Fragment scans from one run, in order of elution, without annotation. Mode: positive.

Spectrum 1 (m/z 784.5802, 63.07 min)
strong (>30%): 725.6424
medium (5-30%): 601.6500 724.7797 184.0254 643.7505

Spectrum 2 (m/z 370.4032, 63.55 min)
strong (>30%): 216.2598
medium (5-30%): 314.3173 244.2768 106.0938 329.0507 128.0945 173.1642 328.2689 132.1495 312.3780 168.1983 198.2179 203.1168 289.1329 226.2308 355.1634 211.2080 100.0409 274.2320 179.1038 311.2164 362.4444

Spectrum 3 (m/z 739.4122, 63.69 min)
strong (>30%): 365.3951 722.5010 347.3986
medium (5-30%): 340.0450 721.8282 370.4335

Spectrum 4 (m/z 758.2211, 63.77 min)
strong (>30%): 184.0735 281.0512 299.0619 149.0449 341.0179 359.0287 415.0370 355.0703 221.0845 225.0432
medium (5-30%): 239.0951 344.9767 429.0887 285.0099 167.0555 147.0658 326.9660 475.0035 207.0326 400.9849
weak (<5%): 266.9992 503.1079

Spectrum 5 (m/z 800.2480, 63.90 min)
strong (>30%): 184.0099
medium (5-30%): 659.7396 781.7393 782.7747
weak (<5%): 185.0769 740.6837

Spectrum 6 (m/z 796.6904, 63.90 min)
strong (>30%): 264.2688 265.2719 184.0736
medium (5-30%): 252.2691 282.2794 615.6277 617.6431 633.6378 266.2748 283.2827 796.6979 253.2726 616.6329
weak (<5%): 634.6418 603.6275 618.6464

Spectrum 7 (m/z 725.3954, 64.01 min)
strong (>30%): 351.3965 601.6077 707.6885 666.6759 708.4633 600.7026 669.5773
medium (5-30%): 339.9811 333.3816 627.7153 365.3075 706.8736 364.2596 579.6030 594.7906 665.5986 339.2874 443.4404 679.6263 667.7168 681.5931 613.6344

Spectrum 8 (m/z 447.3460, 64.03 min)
strong (>30%): 289.1053 141.0665 307.1848
medium (5-30%): 85.0532 99.0354 148.9374
weak (<5%): 429.4001

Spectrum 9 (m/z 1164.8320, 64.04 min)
strong (>30%): 660.8881 1147.1962 823.0526
medium (5-30%): 335.3592 1148.0616 914.8673 1091.3931 568.7264 679.0142 429.4396 773.6024 1121.3877 604.6254 1061.3446 555.7723 912.8704 1003.0580 1136.3616 344.2788 1149.9297 887.0367 1082.9456

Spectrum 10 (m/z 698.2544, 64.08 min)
strong (>30%): 221.0845 225.0431 149.0449 239.0951 281.0512 299.0619 295.1031
medium (5-30%): 369.1221 207.0325 355.0703 147.0657 167.0555
weak (<5%): 209.0116 313.1139

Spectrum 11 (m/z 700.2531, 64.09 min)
strong (>30%): 221.0843 225.0429 149.0447 239.0948 223.0807 281.0510 299.0616
medium (5-30%): 222.0847 295.1030 227.0391 226.0431 283.0481 297.1000 301.0587 241.0914 207.0322 282.0515 151.0414 296.1040 300.0616 240.0955 167.0552

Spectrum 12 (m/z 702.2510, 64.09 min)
strong (>30%): 221.0842 223.0808 149.0448 225.0429 227.0391 222.0846 283.0485 239.0947 301.0586 297.0995 241.0914 151.0416 226.0432
medium (5-30%): 299.0620 295.1028 300.0611 282.0508 207.0326 240.0956 281.0513 296.1037 150.0439

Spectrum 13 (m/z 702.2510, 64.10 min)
strong (>30%): 685.1910 371.2088 297.1442 223.0841
medium (5-30%): 221.1028 373.1767 372.2137 296.1417 295.1407 370.2471 298.1325 222.0850 369.1932 299.1136 225.0816 445.2567 447.2121 224.0711 683.6882 446.1935 241.0899 227.0420

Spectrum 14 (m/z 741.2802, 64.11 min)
strong (>30%): 370.4473 681.5360 723.8018 682.6061
medium (5-30%): 683.6387 722.7626 697.6771 439.4848 599.9700 600.7324 724.8316 680.3257 660.7945 630.6540 609.8630 588.4274 184.0300 499.4637 705.7256 558.6472
weak (<5%): 593.7646 552.7708

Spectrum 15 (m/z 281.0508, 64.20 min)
strong (>30%): 263.3291 267.1726
medium (5-30%): 262.2436 221.2715 235.2787 207.0890 239.1174 181.2058 185.1879 169.0385 265.0644 203.9437 97.0649 123.0752 253.1307
weak (<5%): 109.1243 196.2225 207.9244 179.2076 224.2546

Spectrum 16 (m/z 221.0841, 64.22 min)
strong (>30%): 203.1746 151.1063 179.0774
medium (5-30%): 185.1693 202.2014 165.0266 123.1387 137.0662 149.0498 138.9684 74.0816 109.0817 95.1258 189.1931 183.1325 201.0718 146.0065 205.1577 133.1701 207.0129 164.1760 120.9636

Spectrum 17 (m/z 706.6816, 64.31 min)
strong (>30%): 184.0101 648.6604 580.4547 630.7433 688.7409
medium (5-30%): 689.6009 565.6660 579.5209 601.6651 407.3871 409.4105 661.7394
weak (<5%): 671.7737 453.2909 670.6913 687.8297 454.3982 649.9135

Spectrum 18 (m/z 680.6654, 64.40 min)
strong (>30%): 680.6630
medium (5-30%): 662.7259 663.6245 622.5707 383.3220 407.3670
weak (<5%): 575.5677 624.3610 604.7427 644.7657 617.7689 409.4381 620.5737 645.6566 623.2951 636.0999 422.4782 593.6131 634.5746 592.6254 381.3395 648.6371

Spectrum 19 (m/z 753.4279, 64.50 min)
strong (>30%): 379.3751 361.4059
medium (5-30%): 736.3456 340.0153
weak (<5%): 697.6703 628.6871

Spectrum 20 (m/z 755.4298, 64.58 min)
strong (>30%): 379.4582 381.4677 380.4232 738.6262
medium (5-30%): 362.4465 738.0159 342.1246 341.1047 340.1400 736.9430
weak (<5%): 378.4674 695.3395 265.3201

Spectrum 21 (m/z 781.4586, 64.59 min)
strong (>30%): 184.0734 146.9817
medium (5-30%): 164.0081 390.3074 389.3069 737.5449 404.3120 120.9659 413.3082 597.4818 598.4845 185.0763 598.5529 575.5024 413.8188 135.1167 617.5834 722.5511
weak (<5%): 264.2661 423.6860 506.3735 312.0738

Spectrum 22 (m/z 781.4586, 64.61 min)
strong (>30%): 392.3370 721.5909 722.6375 737.7753 738.6688 420.4657
medium (5-30%): 393.3588 389.3669 763.7927 390.4036 762.7774 184.0316 640.7076 639.6348 597.6033 764.7613 421.4305 404.6722 746.9115 656.8023 264.2139 598.6598

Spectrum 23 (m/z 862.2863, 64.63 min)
strong (>30%): 237.0794
medium (5-30%): 184.0734 146.9818 223.0638
weak (<5%): 678.6166 483.9471 311.0985 225.0429

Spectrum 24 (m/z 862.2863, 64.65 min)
strong (>30%): 237.0190 803.6618 802.6669
medium (5-30%): 311.0563 679.7370 484.0950 371.0387 355.0578 445.2447 206.9791 459.2176 385.0779 607.1712 429.1044
weak (<5%): 678.7868 184.0360 223.0832 843.9005 533.2618 801.5970 341.0791

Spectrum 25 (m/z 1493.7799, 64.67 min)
strong (>30%): 1475.2427 734.6403 871.6877 1270.0542 787.5699 762.7886 705.8878 884.7556 920.6249 895.4025 869.6951 745.8551 720.5273
medium (5-30%): 1307.8992 1434.3048 746.6924 789.8243 849.8213 733.6064 479.4407 896.6198 1457.1841

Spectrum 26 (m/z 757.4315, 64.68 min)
strong (>30%): 184.0734 146.9819
medium (5-30%): 137.0364 225.2831 175.8269 208.8403 612.6404

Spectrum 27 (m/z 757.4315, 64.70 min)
strong (>30%): 697.6907 698.6705 739.9630
medium (5-30%): 738.8652 740.6125 640.9360 184.1764 573.7449 625.8967 343.1807 362.8505 672.8193 342.1166 624.9105 626.9910
weak (<5%): 669.8815 503.2720 713.9065 615.7253 696.7748 569.6711 721.0860

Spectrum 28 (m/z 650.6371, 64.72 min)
strong (>30%): 632.6334 284.2946
medium (5-30%): 266.2842 302.3049 614.6227

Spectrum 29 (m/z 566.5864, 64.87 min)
strong (>30%): 267.2379
medium (5-30%): 300.3302 548.6902
weak (<5%): 295.3053 549.6196 239.2210

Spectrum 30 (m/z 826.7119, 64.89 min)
strong (>30%): 685.7403 767.6695
medium (5-30%): 808.8459 183.9961
weak (<5%): 185.0692 643.7430 641.6538 766.8856 768.7229 817.1827

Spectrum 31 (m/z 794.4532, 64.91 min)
strong (>30%): 735.5896 614.6664
medium (5-30%): 183.9761 264.2155 653.6883 734.7443 632.7680 776.7258
weak (<5%): 775.7827 616.7493 434.3688 611.5964 736.5805

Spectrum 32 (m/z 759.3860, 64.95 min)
strong (>30%): 184.0019 741.7638
medium (5-30%): 420.3466 392.3478 421.3750 393.3184 740.8065 635.7677 339.3447 185.0755 605.7596 699.6940 364.2831 280.9900
weak (<5%): 365.3584 340.3500 504.2515 367.3920 391.3613 368.4084 700.6985

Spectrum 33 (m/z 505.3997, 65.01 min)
strong (>30%): 487.5531
medium (5-30%): 488.5887 151.1543 421.6611 497.1675 435.6819 123.1241 337.2373 496.1208 137.1047 447.7604 431.4728 281.2608 125.1253 236.2851 445.3806
weak (<5%): 179.1294 377.4375 449.4437 139.0378 489.3060 426.4700

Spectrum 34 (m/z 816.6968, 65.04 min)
strong (>30%): 183.9635
medium (5-30%): 184.9683 798.7833 757.6781 185.9271 631.6717
weak (<5%): 675.7546

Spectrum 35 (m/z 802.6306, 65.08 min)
strong (>30%): 661.6849 183.9898
medium (5-30%): 678.7945 759.6325 784.9594
weak (<5%): 742.8240

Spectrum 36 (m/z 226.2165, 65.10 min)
strong (>30%): 166.1033 208.1029 86.0632 167.1500 209.2027 141.1378
medium (5-30%): 155.0570 180.2155 140.1336 152.1429 168.1544 184.1996 169.2068 190.1402 198.2008 151.0899 94.0071 156.1798
weak (<5%): 184.9764 150.0855 199.1663 58.0613

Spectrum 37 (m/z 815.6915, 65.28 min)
strong (>30%): 184.0280
medium (5-30%): 797.8256 184.9822 186.0080

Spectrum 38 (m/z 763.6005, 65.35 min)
strong (>30%): 183.9916
medium (5-30%): 185.0201
weak (<5%): 745.8503 578.6767

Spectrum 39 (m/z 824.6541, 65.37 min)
strong (>30%): 183.9890 765.6343 781.6721
medium (5-30%): 683.7436 644.8181 643.7592 292.2598 641.6360 293.3051 662.8540
weak (<5%): 661.8776 701.6740 184.9313 642.7948 806.8002

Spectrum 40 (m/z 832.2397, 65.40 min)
strong (>30%): 355.0700 221.0844 281.0511 299.0617
medium (5-30%): 149.0448 415.0367 341.0177 285.0096 359.0284 225.0430 239.0950 400.9844 184.0734 344.9765 266.9988 429.0883 147.0656 167.0554
weak (<5%): 418.9951 326.9659 207.0325

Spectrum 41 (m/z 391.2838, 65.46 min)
strong (>30%): 149.0014 279.1646
medium (5-30%): 113.0538 166.9931 261.0190
weak (<5%): 373.3836

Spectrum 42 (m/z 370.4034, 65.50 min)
strong (>30%): 300.3654

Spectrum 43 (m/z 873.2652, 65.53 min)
strong (>30%): 813.6843 183.9779 855.0305 814.8367
medium (5-30%): 855.8944 688.7880 812.8349 599.5856 689.7235 687.7759 492.4827 590.6354 830.7532 732.9142 505.4511 618.0582 634.7186 576.5727 551.3721 601.9033 478.5469 491.5115

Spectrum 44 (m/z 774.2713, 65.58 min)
strong (>30%): 221.0843 225.0429 149.0448 184.0733 239.0949 281.0510
medium (5-30%): 299.0616 223.0807 222.0847 295.1030 227.0389 226.0432 301.0592 283.0485 207.0324 282.0515 167.0554 241.0911 300.0616 240.0954 297.1002 296.1038

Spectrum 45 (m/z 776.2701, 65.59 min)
strong (>30%): 184.0732 221.0841 149.0447 223.0808 225.0429
medium (5-30%): 652.5997 222.0848 239.0947 227.0393 226.0428 301.0586 151.0416 241.0916 283.0487 299.0615 297.1000 281.0509 240.0954 295.1024 300.0624 282.0511 150.0437

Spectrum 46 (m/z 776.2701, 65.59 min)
strong (>30%): 759.1393 652.7145 371.1572 297.1046 221.0349 223.0726 295.0924 370.1852 372.1389 296.1158 222.0399 369.1382 373.2209
medium (5-30%): 184.0408 298.1346 299.1448 225.1166 445.2186 283.0303 208.9963 281.1810 207.0754

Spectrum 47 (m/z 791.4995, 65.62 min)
strong (>30%): 184.0733
medium (5-30%): 185.0768 186.0775 124.9996

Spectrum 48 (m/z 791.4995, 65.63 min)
strong (>30%): 184.0334 435.4805
medium (5-30%): 185.0207 606.6927 322.0144 186.0000 773.9738 772.9096 774.6434
weak (<5%): 747.6509

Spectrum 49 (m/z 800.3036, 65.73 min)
strong (>30%): 184.0546
medium (5-30%): 781.9420 782.8291 659.8345 740.7154 741.7769 185.1125 757.7120
weak (<5%): 739.7659

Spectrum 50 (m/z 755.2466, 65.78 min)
strong (>30%): 146.9816 184.0733 571.4664
medium (5-30%): 572.4701 549.4821 695.4529 124.9373 550.4944 630.6088 173.9382 269.8277 653.5812 153.1249 128.9381 270.0488

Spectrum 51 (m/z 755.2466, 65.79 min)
strong (>30%): 695.6421 696.5812
medium (5-30%): 737.7769 571.5837 614.7900 736.8806 630.7748 624.9169 738.5473 572.6602 710.7678 698.7126 613.8848 631.7214 697.6021 711.6715 712.6901 699.7667
weak (<5%): 392.4569 497.6771 709.7024 393.3602

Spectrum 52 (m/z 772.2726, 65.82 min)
strong (>30%): 369.1604 295.0917 184.0361 221.0612 755.1969
medium (5-30%): 443.1364 281.0586 712.7081 207.0073 225.0171 753.8116 239.0152 517.1390 299.0795 504.4277
weak (<5%): 208.9973 713.7492 711.6731 591.1901

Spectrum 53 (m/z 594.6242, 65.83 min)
strong (>30%): 267.2682 295.2997 576.6063 239.2370 323.3304 536.5761
medium (5-30%): 254.2843 310.3100 356.3878 272.2949 296.3297 300.3266 311.3172 109.1014 338.3764
weak (<5%): 123.1167 282.3164 95.0854 298.3094 310.3459 328.3626 155.1181

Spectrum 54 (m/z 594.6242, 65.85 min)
strong (>30%): 576.8207 577.6906 536.7300 267.2828 295.3497
medium (5-30%): 323.3764 559.7959 576.1113 255.2319
weak (<5%): 381.4598 367.2766 311.3569 437.5303 254.2893 536.0481 558.7692

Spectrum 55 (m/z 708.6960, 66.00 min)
strong (>30%): 663.4748 650.7076 632.6662 708.6985
medium (5-30%): 409.3437 652.6997 691.6514 603.6783 690.7456 645.7827 673.6476 411.4371 651.6321
weak (<5%): 650.0898 607.4962 621.8115 653.6080

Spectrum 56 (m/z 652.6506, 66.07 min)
strong (>30%): 634.7698
medium (5-30%): 635.6922 589.8381
weak (<5%): 616.8339

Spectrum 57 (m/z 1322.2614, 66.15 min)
strong (>30%): 672.8290
medium (5-30%): 1304.0981 1292.8204 1263.8955 731.6907
weak (<5%): 659.5368 717.5632 1305.8093 714.5353 1304.9266 1262.5021 711.6016

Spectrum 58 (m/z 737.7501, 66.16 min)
strong (>30%): 184.0735 185.0777 186.0774
medium (5-30%): 681.5369 625.4736 146.9821 485.2892 124.9993 155.8960 105.8746 217.1227 317.1332 115.8678 509.2460 109.1004 132.0517 572.9459 108.9868 279.9076 127.1252 146.8260

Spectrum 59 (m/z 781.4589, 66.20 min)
strong (>30%): 407.4401 389.4399
medium (5-30%): 764.5134 340.0352 763.7911

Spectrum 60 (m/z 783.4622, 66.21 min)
strong (>30%): 184.0734 146.9817 599.4993 600.5034 723.4910
medium (5-30%): 577.5159 724.4961 578.5210
weak (<5%): 704.8276 185.0757 705.9089 340.0053 537.2465 651.7737 284.2024 417.8249

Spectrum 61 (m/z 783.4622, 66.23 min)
strong (>30%): 723.5784 724.5895
medium (5-30%): 407.4530 409.4457 599.5958 766.5504 408.4603 389.3900 183.9861 600.6010 765.7715 390.4565 391.4225
weak (<5%): 764.8414

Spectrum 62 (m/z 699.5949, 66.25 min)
strong (>30%): 429.3906 357.3697 681.6274
medium (5-30%): 375.3282 269.3113

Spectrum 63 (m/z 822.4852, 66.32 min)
strong (>30%): 184.0288 763.7127
medium (5-30%): 642.8012 762.7794 639.6522 804.9434
weak (<5%): 554.4593 462.4104 681.7850

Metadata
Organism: Homo sapiens
Acquired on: LTQ Orbitrap Velos
This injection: method: lipidomics LC-MS/MS, positive mode, HSS T3, LTQ Orbitrap Velos; material: primary lung fibroblasts; time: 0 h; treatment: mock infection (no virus)
Study: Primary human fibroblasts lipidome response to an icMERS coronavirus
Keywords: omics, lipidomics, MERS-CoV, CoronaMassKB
